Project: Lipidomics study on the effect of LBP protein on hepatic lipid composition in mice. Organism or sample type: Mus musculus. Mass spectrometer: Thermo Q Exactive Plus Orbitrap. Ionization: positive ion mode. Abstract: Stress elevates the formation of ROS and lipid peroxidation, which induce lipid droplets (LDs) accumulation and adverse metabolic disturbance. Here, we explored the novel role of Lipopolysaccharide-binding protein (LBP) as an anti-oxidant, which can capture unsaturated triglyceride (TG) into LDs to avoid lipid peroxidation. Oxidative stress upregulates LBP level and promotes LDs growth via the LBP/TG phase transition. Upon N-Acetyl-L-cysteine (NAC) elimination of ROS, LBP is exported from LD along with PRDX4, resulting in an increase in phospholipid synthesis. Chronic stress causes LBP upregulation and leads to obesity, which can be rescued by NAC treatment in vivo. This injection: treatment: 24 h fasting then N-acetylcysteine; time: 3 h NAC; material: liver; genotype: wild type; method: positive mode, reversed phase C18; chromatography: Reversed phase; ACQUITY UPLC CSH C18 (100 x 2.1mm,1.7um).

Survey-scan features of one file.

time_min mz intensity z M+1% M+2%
11.45 644.561 5.6e6 1 44 -
11.45 892.651 3.5e6 1 48 20
11.45 627.534 3.0e6 1 47 -
11.45 649.517 2.9e6 1 47 12
11.45 866.661 1.9e6 1 58 -
11.45 926.814 1.1e6 1 73 -
11.45 742.573 9.4e5 1 36 -
11.45 665.487 6.8e5 - - -
11.45 879.740 5.1e5 - - -
11.45 907.849 4.3e5 - - -
11.45 201.144 4.2e5 - - -
11.45 609.524 4.0e5 - - -
11.47 812.698 3.8e6 - - -
11.47 580.565 3.4e6 1 44 -
11.47 825.684 1.9e6 1 61 -
11.47 562.555 1.6e6 1 52 -
11.47 802.571 1.3e6 1 55 -
11.47 905.833 1.1e6 - - -
11.47 602.548 1.1e6 - - -
11.47 794.683 1.1e6 1 43 -
11.47 653.550 9.5e5 1 43 -
11.47 852.644 5.9e5 - - -
11.47 931.850 5.0e5 - - -
11.49 568.565 7.4e6 1 40 9
11.49 670.577 2.2e6 1 47 22
11.49 770.602 1.8e6 1 46 -
11.49 590.548 1.5e6 1 39 -
11.49 786.645 1.2e6 - - -
11.49 675.532 1.0e6 - - -
11.49 808.625 7.5e5 1 52 -
11.49 565.565 7.1e5 - - -
11.49 666.686 4.9e5 - - -
11.49 830.684 3.5e5 - - -
11.51 925.803 5.3e5 - - -
11.54 821.649 2.1e6 - - -
11.54 872.674 4.5e5 1 78 -
11.54 844.645 3.8e5 1 57 -
11.56 774.634 6.0e6 1 50 -
11.56 850.667 1.8e6 1 61 17
11.56 803.667 8.1e5 1 66 -
11.56 802.676 4.3e5 - - -
11.58 707.501 5.9e6 1 49 -
11.58 341.304 2.3e6 1 20 -
11.58 1155.801 1.1e6 1 72 -
11.58 740.619 9.7e5 1 58 -
11.58 652.551 9.5e5 - - -
11.58 1177.781 8.2e5 1 85 49
11.58 680.583 5.8e5 1 42 -
11.60 712.587 5.7e6 1 58 -
11.60 717.542 2.4e6 1 52 -
11.60 669.543 1.8e6 1 48 -
11.60 645.542 1.1e6 1 58 -
11.60 758.649 1.0e6 - - -
11.60 780.631 5.9e5 - - -
11.60 846.634 5.6e5 - - -
11.60 385.273 5.3e5 - - -
11.60 733.516 4.3e5 1 54 -
11.63 824.651 6.1e6 1 51 -
11.63 624.556 4.5e6 1 42 10
11.63 629.511 2.9e6 1 43 -
11.63 1189.763 2.3e6 1 64 23
11.63 916.677 1.4e6 1 54 -
11.63 906.843 7.7e5 - - -
11.63 812.663 6.1e5 - - -
11.63 645.486 5.4e5 - - -
11.63 1180.776 5.0e5 1 86 35
11.65 1206.789 4.0e6 1 64 26
11.65 782.604 3.7e6 1 48 -
11.65 822.599 2.6e6 1 51 -
11.65 798.636 7.7e5 - - -
11.65 1171.752 4.7e5 1 56 -
11.65 792.590 4.4e5 - - -
11.65 1234.816 3.7e5 1 53 -
11.67 562.555 5.4e6 1 38 -
11.67 602.548 3.5e6 1 38 -
11.67 786.253 2.0e6 1 78 64
11.67 903.818 1.7e6 - - -
11.67 764.573 1.6e6 - - -
11.67 785.231 1.5e6 - - -
11.67 928.830 1.2e6 - - -
11.67 1211.744 8.2e5 1 68 -
11.67 681.687 7.2e5 - - -
11.67 667.670 6.1e5 - - -
11.69 716.618 6.5e6 1 50 31
11.69 709.516 4.8e6 1 47 17
11.69 650.572 4.4e6 1 48 -
11.69 655.527 2.4e6 1 39 -
11.69 890.657 1.9e6 1 64 22
11.69 726.540 1.9e6 1 43 -
11.69 671.560 1.8e6 1 56 -
11.69 854.663 1.3e6 1 78 -
11.69 866.662 1.2e6 1 65 -
11.69 827.634 9.2e5 - - -
11.69 389.304 6.5e5 - - -
11.69 876.683 6.0e5 1 49 -
11.69 910.726 5.8e5 1 87 -
11.69 748.524 5.7e5 1 41 -
11.69 896.713 5.4e5 1 80 -
11.69 831.588 5.3e5 - - -
11.69 721.570 5.0e5 - - -
